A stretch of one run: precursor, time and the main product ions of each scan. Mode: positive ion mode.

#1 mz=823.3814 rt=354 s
strong (>30%): 437.1949 438.1971
medium (5-30%): 134.0187 168.0347 193.1362 212.0753 260.9503 274.0984 339.0918 363.9937 409.1781 439.2052 470.1446 601.9467

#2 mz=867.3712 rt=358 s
strong (>30%): 453.1694 454.1731
medium (5-30%): 455.1678
weak (<5%): 159.0940 302.2103 320.9607 409.1740 437.2076 451.1760 452.1013 453.3744 468.1598 554.9671 581.5790

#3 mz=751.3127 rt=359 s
strong (>30%): 437.1956 438.1969
medium (5-30%): 152.0011 176.0654 254.1234 256.1938 279.0775 280.1246 335.1245 337.1129 337.2349 374.0947 410.1960 439.2007

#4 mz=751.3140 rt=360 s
strong (>30%): 437.1956 438.1969
medium (5-30%): 296.9936 337.1048 337.2272 339.2051 351.8945 420.1660 439.2018 440.1970 569.0716 751.3251
weak (<5%): 339.1131 437.2724

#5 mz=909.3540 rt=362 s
strong (>30%): 437.1949 438.1981 495.1519
medium (5-30%): 243.1154 348.9881 366.1319 436.0194 455.2002 491.1357 492.1240 496.1522 497.1492 738.8124 813.1952

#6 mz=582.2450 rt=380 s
strong (>30%): 437.1952 438.1970
medium (5-30%): 119.0856 124.9357 127.0174 164.9277 165.9612 167.0403 245.0716 283.1029 303.1191 303.1433 304.1201 311.2966

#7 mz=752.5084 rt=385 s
strong (>30%): 337.1017 338.3005 437.1940
medium (5-30%): 155.0080 270.9801 336.2022 338.1037 339.1754 339.2010 339.3047 365.2988 401.9111 438.2009 607.7977

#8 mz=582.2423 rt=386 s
strong (>30%): 437.1928 438.1996
medium (5-30%): 143.0821 151.0171 168.0352 176.0913 210.0302 219.2358 236.8788 292.0804 338.3046 399.0944 429.1265 513.1407

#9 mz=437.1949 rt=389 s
strong (>30%): 437.1945
medium (5-30%): 120.0877 134.9636 138.0504 173.0761 176.0651 205.9564 210.0476 223.9886 256.0916 259.0875 303.1179 304.1182 337.1065

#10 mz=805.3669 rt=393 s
strong (>30%): 437.1928
medium (5-30%): 101.0074 107.0857 173.0761 230.9866 236.0078 286.8518 291.3031 325.1694 335.3387 371.1624 438.2030 450.9390 713.0240

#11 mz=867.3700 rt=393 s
strong (>30%): 437.1890 453.1671
medium (5-30%): 135.0007 177.0715 265.2579 331.1364 335.2550 336.8622 438.1936 454.1800 514.2676 581.1756 605.5492 606.5585

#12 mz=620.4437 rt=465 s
strong (>30%): 620.4432
medium (5-30%): 89.0622 125.0311 161.0173 239.0159 267.9775 291.9611 339.9442 351.8861 351.9644 379.1975 434.9355 455.3093 583.0928

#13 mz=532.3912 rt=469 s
strong (>30%): 532.3905
medium (5-30%): 123.1137 134.0621 135.0075 147.0155 197.1317 230.8594 266.8854 316.0002 328.2123 416.8366 420.3059 472.2320 496.2065

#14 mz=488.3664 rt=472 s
strong (>30%): 488.3636
medium (5-30%): 119.0822 135.0053 140.0711 142.1610 160.0353 188.1050 219.0504 241.0921 288.8482 305.1584 335.1346 337.0480 372.1662

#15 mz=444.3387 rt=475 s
strong (>30%): 444.3416
medium (5-30%): 87.9756 135.9746 145.0528 162.9986 233.1120 233.8988 261.1261 304.8206 317.8864 343.1774 397.1900 420.1385 427.3037

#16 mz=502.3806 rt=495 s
strong (>30%): 176.0648 502.3812
medium (5-30%): 107.0485 140.0686 148.0900 152.0055 174.9902 179.0661 270.2767 275.1749 295.1424 354.7298 474.7494 497.2874

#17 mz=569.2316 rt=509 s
strong (>30%): 569.2331
medium (5-30%): 108.0546 134.0161 138.9018 170.1047 175.0324 210.0589 223.1769 238.8563 298.3114 373.8245 429.1140 553.2585 554.2727

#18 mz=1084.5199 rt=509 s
strong (>30%): 553.2575 554.2623
medium (5-30%): 119.0836 531.2758 532.2769 533.2846 555.2594
weak (<5%): 133.0633 534.2729 556.2791

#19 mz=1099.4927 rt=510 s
strong (>30%): 569.2318 570.2347
medium (5-30%): 569.3224 571.2349
weak (<5%): 246.1060 281.1162 361.1464 554.2495 568.4609 572.2204 835.6735

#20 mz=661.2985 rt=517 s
strong (>30%): 659.2885
medium (5-30%): 133.0834 162.9879 176.0702 226.2433 291.9342 351.2081 393.2225 410.8716 419.9107 645.4334 658.4832 659.3587 661.3008

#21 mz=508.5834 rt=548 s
strong (>30%): 508.5838
medium (5-30%): 87.9757 217.9308 231.1163 242.8578 256.2950 286.3096 323.2540 337.0990 365.2114 424.3505 429.8763 449.2009 459.2973

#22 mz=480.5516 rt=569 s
strong (>30%): 480.5546
medium (5-30%): 116.9832 121.0996 135.0009 156.0222 156.8377 187.1060 197.0093 216.9140 253.2809 301.0604 315.0121 338.1043 420.0826

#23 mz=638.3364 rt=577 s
strong (>30%): 215.1426 223.0498 271.2053 279.1127 335.1773 397.0590 453.1255 509.1892 510.1907 565.2499 566.2502 567.2493 621.3123 622.3126

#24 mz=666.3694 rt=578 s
strong (>30%): 509.1866 621.3140 622.3152
medium (5-30%): 90.9767 215.1420 223.0504 271.2016 335.1781 453.1432 509.2891 510.1895 565.2454 623.3165 645.2991

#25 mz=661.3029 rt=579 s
strong (>30%): 509.1862 643.2950 644.2932
medium (5-30%): 105.0731 223.0546 223.0821 271.2036 279.1161 365.7894 453.1240 565.2462 621.3140 658.4073 659.2734

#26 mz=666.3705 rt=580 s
strong (>30%): 509.1831 565.2505 621.3153 622.3157
medium (5-30%): 241.2003 271.2039 311.2934 335.1760 336.1767 453.1241 510.8559 567.2515 619.8250 644.2930

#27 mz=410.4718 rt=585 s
strong (>30%): 410.4705
medium (5-30%): 140.0638 172.1173 185.0848 186.2140 211.0540 225.1799 247.1328 270.3159 277.0974 301.1320 310.3186 351.2786 408.1518

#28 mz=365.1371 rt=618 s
strong (>30%): 94.0628 116.9983 158.9611 161.0103 167.0981 184.8893 191.0011 203.1250 215.1348 228.0475 236.1151 284.2996 305.1515 328.1556

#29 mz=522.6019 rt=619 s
strong (>30%): 522.6006
medium (5-30%): 87.0481 148.9362 162.0490 184.8865 220.9679 227.2021 270.3173 284.2995 320.8722 379.1027 480.5142 481.5217 507.5829

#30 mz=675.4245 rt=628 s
strong (>30%): 675.4285
medium (5-30%): 120.0886 124.0882 168.0429 172.9895 208.8878 226.9540 239.9850 260.9398 317.8686 440.7216 444.6994 470.7598 673.4778

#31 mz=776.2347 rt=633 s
strong (>30%): 184.0732 355.0685
medium (5-30%): 223.0634 298.0852 299.0645 356.0738 357.0688 359.0316 371.0998 379.8175 429.0820 430.0887 712.5401 774.6364

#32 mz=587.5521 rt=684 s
strong (>30%): 587.5508
medium (5-30%): 147.0137 158.9613 171.0244 176.0718 213.1075 216.9253 217.0403 218.9146 233.0189 243.0291 366.8519 459.3200 519.2624

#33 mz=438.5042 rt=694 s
strong (>30%): 438.5088
medium (5-30%): 104.0094 155.0277 186.2223 203.0649 214.2603 226.9524 238.9822 270.3193 323.2003 326.1519 331.1721 371.1669 372.1805

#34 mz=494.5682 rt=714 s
strong (>30%): 494.5680
weak (<5%): 85.1045 104.0073 135.0030 158.9633 162.9972 190.0212 242.2831 252.8758 256.2630 262.3260 270.3166 271.3201 481.7841

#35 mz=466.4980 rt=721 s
strong (>30%): 466.4962
medium (5-30%): 96.9214 135.0023 158.9423 170.9605 206.8834 213.0244 217.0794 218.9315 233.0320 353.2060 354.8855 379.6606 464.5103

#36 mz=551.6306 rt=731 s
strong (>30%): 551.6332
medium (5-30%): 133.0832 151.9760 163.0027 176.0646 216.9245 226.9507 233.0298 282.3069 283.3132 291.0512 315.1909 337.1202 344.9728

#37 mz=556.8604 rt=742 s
strong (>30%): 158.9606 162.0459 190.0173 208.8974 216.9210 218.9165 226.9549 254.2455 286.8348 296.9933 311.2914 340.0511 429.2832 446.0090

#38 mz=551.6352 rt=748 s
strong (>30%): 198.9724 216.9212 346.8329 551.6312
medium (5-30%): 178.1176 210.8836 243.9462 264.8528 264.9305 274.8748 310.2065 320.8741 548.3464 549.5489

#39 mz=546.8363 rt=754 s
strong (>30%): 80.9475 82.9469 88.9967 90.9765 90.9900 104.0081 104.9937 134.0209 184.8848 184.9800 216.9227 253.9328 254.9793 519.3969

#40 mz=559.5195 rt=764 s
strong (>30%): 158.9627 162.9913 233.0184 253.9234 559.5231
medium (5-30%): 78.0357 90.9786 120.9836 166.0895 216.0004 218.9171 256.9099 296.8942 492.2119

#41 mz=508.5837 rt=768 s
strong (>30%): 508.5850
medium (5-30%): 80.9491 90.9736 109.1006 162.0482 176.0649 184.8874 214.0392 216.9181 242.2774 285.1065 371.1617 385.1870 471.1006

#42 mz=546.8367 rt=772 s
strong (>30%): 90.9766 131.0162 134.9990 163.9774 169.0305 176.9762 204.0862 207.0905 208.8880 216.9194 226.9480 244.9411 300.9461 499.3470

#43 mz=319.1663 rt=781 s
strong (>30%): 213.1122 319.1652
medium (5-30%): 107.0615 143.1698 184.8861 212.1026 214.1132 236.1039 237.1114 238.1106 238.1804 256.1146 263.1160 278.1383

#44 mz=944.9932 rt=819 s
strong (>30%): 164.8235 765.2056 771.5591 784.4951 804.7578 944.9985
medium (5-30%): 402.8480 648.5784 734.5593 741.6781 752.6755 840.0090 915.4648 938.6459

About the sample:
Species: Homo sapiens
Mass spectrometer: maXis
Material: mouth rinse
Method: C18 reversed-phase, positive ESI, maXis qTOF
Study: Cross Sectional CF Sputum Samples
